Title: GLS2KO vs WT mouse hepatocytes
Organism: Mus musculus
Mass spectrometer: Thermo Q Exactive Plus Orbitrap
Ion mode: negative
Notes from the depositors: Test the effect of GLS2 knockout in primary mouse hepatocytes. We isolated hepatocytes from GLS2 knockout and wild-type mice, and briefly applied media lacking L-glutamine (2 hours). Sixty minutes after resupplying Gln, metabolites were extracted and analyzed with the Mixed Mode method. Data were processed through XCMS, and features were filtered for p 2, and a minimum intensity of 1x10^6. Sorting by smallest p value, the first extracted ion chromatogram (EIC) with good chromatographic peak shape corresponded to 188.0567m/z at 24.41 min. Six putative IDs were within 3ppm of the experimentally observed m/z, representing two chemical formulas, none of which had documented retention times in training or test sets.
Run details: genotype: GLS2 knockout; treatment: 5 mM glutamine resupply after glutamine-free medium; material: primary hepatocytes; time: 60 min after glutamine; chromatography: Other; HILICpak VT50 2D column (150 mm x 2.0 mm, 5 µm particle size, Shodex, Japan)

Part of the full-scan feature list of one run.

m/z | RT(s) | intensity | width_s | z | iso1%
126.926 | 534 | 3.3e4 | 5 | - | -
517.075 | 535 | 2.1e5 | 12 | 1 | 14
116.025 | 535 | 1.7e5 | 77 | - | -
116.934 | 535 | 1.1e5 | 80 | - | -
585.064 | 535 | 9.5e4 | 11 | - | -
362.944 | 535 | 8.7e4 | 14 | - | -
653.052 | 535 | 6.0e4 | 11 | 1 | 14
157.052 | 535 | 5.9e4 | 10 | - | -
234.899 | 535 | 5.3e4 | 13 | - | -
271.008 | 535 | 3.7e4 | 23 | - | -
235.031 | 535 | 3.7e4 | 15 | - | -
721.041 | 535 | 3.6e4 | 10 | - | -
410.116 | 535 | 3.6e4 | 28 | - | -
126.214 | 536 | 4.7e4 | 9 | - | -
753.119 | 536 | 3.8e4 | 13 | - | -
112.864 | 537 | 3.2e4 | 6 | - | -
224.903 | 537 | 2.0e5 | 12 | - | -
685.131 | 537 | 5.9e4 | 12 | 1 | 33
144.218 | 537 | 5.5e4 | 8 | - | -
145.914 | 537 | 5.3e4 | 8 | - | -
126.884 | 537 | 5.0e4 | 8 | - | -
363.102 | 537 | 3.6e4 | 12 | - | -
74.025 | 538 | 6.8e4 | 5 | - | -
145.086 | 538 | 5.2e4 | 8 | - | -
76.012 | 538 | 4.8e4 | 34 | - | -
253.055 | 538 | 3.1e4 | 9 | - | -
68.014 | 540 | 2.4e5 | 13 | - | -
617.142 | 541 | 1.2e5 | 21 | - | -
213.367 | 541 | 7.7e4 | 8 | - | -
130.041 | 541 | 7.6e4 | 9 | - | -
114.056 | 541 | 3.6e4 | 32 | - | -
85.084 | 541 | 3.3e4 | 23 | - | -
282.040 | 542 | 1.2e5 | 25 | - | -
296.086 | 542 | 3.5e4 | 19 | - | -
144.031 | 542 | 3.4e4 | 4 | - | -
259.813 | 543 | 3.5e4 | 44 | - | -
74.025 | 544 | 6.3e4 | 3 | - | -
145.038 | 544 | 6.0e4 | 4 | - | -
126.886 | 544 | 4.7e4 | 7 | - | -
123.056 | 544 | 3.7e4 | 86 | - | -
